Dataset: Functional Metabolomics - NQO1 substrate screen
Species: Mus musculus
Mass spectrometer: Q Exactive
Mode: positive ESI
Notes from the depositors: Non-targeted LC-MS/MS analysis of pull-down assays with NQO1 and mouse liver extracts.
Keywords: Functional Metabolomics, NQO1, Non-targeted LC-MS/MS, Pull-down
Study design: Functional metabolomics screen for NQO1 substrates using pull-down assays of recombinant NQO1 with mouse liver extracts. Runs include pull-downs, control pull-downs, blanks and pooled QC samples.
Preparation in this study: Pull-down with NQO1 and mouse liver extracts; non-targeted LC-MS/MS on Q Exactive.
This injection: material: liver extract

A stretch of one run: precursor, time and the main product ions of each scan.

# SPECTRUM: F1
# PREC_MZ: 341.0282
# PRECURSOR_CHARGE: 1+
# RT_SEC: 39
x=283.0703 y=1.00
x=263.0851 y=0.10
x=261.0890 y=0.11

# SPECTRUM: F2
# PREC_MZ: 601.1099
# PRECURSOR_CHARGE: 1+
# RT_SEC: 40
x=330.0754 y=0.11
x=306.7514 y=0.03
x=293.0266 y=0.05
x=283.0705 y=1.00
x=277.0625 y=0.07
x=261.0884 y=0.31
x=239.1060 y=0.04
x=238.1227 y=0.05
x=168.9493 y=0.04
x=136.0619 y=0.05

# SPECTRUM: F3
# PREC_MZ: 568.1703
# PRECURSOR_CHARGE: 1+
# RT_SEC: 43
x=330.0735 y=0.93
x=313.0467 y=0.04
x=312.0623 y=0.05
x=285.0513 y=0.03
x=261.0884 y=1.00
x=201.0306 y=0.11

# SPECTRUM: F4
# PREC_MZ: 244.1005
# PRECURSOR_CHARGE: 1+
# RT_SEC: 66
x=203.0530 y=0.33
x=166.0865 y=0.66
x=157.9032 y=0.04
x=130.9913 y=0.03
x=121.0648 y=0.04
x=120.0810 y=1.00
x=105.0699 y=0.04

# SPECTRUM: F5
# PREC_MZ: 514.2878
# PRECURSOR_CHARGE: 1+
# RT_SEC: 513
x=478.2653 y=0.08
x=460.2529 y=0.04
x=353.2472 y=0.14
x=335.2375 y=0.17
x=317.2253 y=0.03
x=208.0644 y=0.04
x=159.1172 y=0.04
x=126.0221 y=1.00
x=107.0858 y=0.03
x=85.0650 y=0.03

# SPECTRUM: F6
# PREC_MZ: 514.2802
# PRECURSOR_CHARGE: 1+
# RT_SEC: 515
x=478.2628 y=0.11
x=460.2530 y=0.04
x=371.2594 y=0.03
x=353.2483 y=0.11
x=335.2376 y=0.16
x=243.1752 y=0.03
x=229.1587 y=0.03
x=208.0641 y=0.04
x=126.0221 y=1.00
x=85.0650 y=0.04

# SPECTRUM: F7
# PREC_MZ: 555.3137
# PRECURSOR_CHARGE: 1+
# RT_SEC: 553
x=538.2820 y=0.19
x=520.2720 y=0.14
x=508.7343 y=0.04
x=502.2596 y=0.08
x=484.2492 y=0.10
x=413.3156 y=0.04
x=413.2666 y=0.16
x=395.2591 y=0.12
x=337.2540 y=0.05
x=148.0041 y=1.00

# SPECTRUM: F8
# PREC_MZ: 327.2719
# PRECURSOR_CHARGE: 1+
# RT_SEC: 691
x=327.2723 y=0.47
x=309.2622 y=0.04
x=118.0322 y=0.08
x=109.0319 y=0.04
x=97.1014 y=0.05
x=95.0859 y=0.04
x=95.0160 y=1.00
x=90.9770 y=0.04
x=83.0859 y=0.04
x=77.0057 y=0.52

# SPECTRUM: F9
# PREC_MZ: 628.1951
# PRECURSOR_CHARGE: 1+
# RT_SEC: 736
x=371.1014 y=0.33
x=359.0288 y=0.17
x=355.0706 y=1.00
x=299.0622 y=0.39
x=285.0101 y=0.55
x=225.0431 y=0.26
x=223.0641 y=0.57
x=149.0452 y=0.12
x=91.0575 y=0.50
x=73.0472 y=0.59

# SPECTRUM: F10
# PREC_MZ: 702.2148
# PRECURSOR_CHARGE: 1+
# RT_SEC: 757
x=371.1014 y=0.32
x=359.0283 y=0.49
x=355.0707 y=1.00
x=299.0618 y=0.62
x=285.0103 y=0.69
x=226.9515 y=0.30
x=225.0435 y=0.36
x=223.0640 y=0.70
x=91.0575 y=0.91
x=73.0472 y=0.93

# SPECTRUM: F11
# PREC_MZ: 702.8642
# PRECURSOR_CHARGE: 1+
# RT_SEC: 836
x=430.9129 y=0.02
x=362.9265 y=0.15
x=294.9397 y=0.03
x=226.9518 y=1.00
x=158.9643 y=0.54
x=90.9768 y=0.52

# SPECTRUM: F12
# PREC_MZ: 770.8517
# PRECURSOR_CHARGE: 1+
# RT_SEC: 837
x=430.9128 y=0.05
x=362.9260 y=0.11
x=294.9400 y=0.03
x=226.9518 y=1.00
x=158.9643 y=0.55
x=90.9768 y=0.44

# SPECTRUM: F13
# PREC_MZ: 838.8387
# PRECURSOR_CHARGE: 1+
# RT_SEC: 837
x=775.4870 y=0.02
x=430.9136 y=0.06
x=362.9282 y=0.15
x=294.9393 y=0.03
x=226.9517 y=1.00
x=158.9643 y=0.61
x=90.9768 y=0.41

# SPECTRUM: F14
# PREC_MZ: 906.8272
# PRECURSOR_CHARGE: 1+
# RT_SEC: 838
x=497.1219 y=0.02
x=430.9134 y=0.09
x=362.9270 y=0.12
x=336.3727 y=0.02
x=304.1862 y=0.02
x=294.9420 y=0.02
x=226.9519 y=1.00
x=158.9644 y=0.50
x=91.8844 y=0.02
x=90.9768 y=0.43

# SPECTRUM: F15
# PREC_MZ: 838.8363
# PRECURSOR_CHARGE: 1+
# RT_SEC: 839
x=430.9134 y=0.08
x=362.9275 y=0.13
x=294.9386 y=0.03
x=226.9519 y=1.00
x=158.9644 y=0.49
x=90.9768 y=0.38

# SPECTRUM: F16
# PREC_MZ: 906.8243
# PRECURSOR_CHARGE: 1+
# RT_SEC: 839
x=535.9105 y=0.03
x=519.0446 y=0.03
x=430.9142 y=0.09
x=362.9262 y=0.12
x=330.2941 y=0.03
x=283.0690 y=0.05
x=226.9516 y=1.00
x=218.2697 y=0.03
x=158.9643 y=0.46
x=90.9768 y=0.44

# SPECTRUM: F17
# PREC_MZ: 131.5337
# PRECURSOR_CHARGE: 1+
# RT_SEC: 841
x=116.9721 y=0.04
x=115.9642 y=0.30
x=111.0204 y=0.11
x=97.0097 y=0.22
x=90.9768 y=0.03
x=88.0044 y=1.00
x=78.9992 y=0.09

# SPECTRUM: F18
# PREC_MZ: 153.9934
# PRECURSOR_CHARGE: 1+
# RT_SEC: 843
x=119.9573 y=0.19
x=117.9596 y=0.13
x=113.0167 y=0.36
x=112.9669 y=0.32
x=112.0181 y=0.13
x=101.0112 y=1.00
x=92.0061 y=0.20
x=90.0009 y=0.63
x=89.0021 y=0.32
x=71.9406 y=0.18

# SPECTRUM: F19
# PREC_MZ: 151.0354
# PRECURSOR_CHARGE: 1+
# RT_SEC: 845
x=128.0194 y=0.53
x=113.9639 y=0.73
x=112.9669 y=0.46
x=110.0202 y=0.25
x=110.0088 y=0.25
x=100.0245 y=0.25
x=98.0138 y=0.65
x=89.0085 y=0.31
x=87.0042 y=1.00
x=77.9990 y=0.43

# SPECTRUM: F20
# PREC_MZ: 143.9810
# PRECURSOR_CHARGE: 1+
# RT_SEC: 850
x=120.9650 y=0.04
x=91.0279 y=0.15
x=88.0233 y=0.15
x=82.0227 y=0.08
x=80.0161 y=0.08
x=79.0182 y=1.00
x=71.0109 y=0.06
x=70.0130 y=0.75
x=61.0078 y=0.11
x=56.9653 y=0.14

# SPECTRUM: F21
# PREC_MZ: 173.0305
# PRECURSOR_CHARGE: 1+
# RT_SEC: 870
x=173.0303 y=0.05
x=150.0144 y=1.00
x=149.9406 y=0.05
x=132.0038 y=0.55
x=131.9300 y=0.06
x=122.0194 y=0.57
x=113.9638 y=0.04
x=104.0088 y=0.05
x=99.0034 y=0.07
x=98.9844 y=0.02

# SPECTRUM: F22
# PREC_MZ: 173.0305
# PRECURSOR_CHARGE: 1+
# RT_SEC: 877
x=173.0305 y=0.04
x=150.0144 y=1.00
x=149.9406 y=0.07
x=132.0038 y=0.56
x=131.9300 y=0.08
x=130.9668 y=0.04
x=122.0194 y=0.53
x=113.9638 y=0.08
x=104.0088 y=0.06
x=99.0034 y=0.07
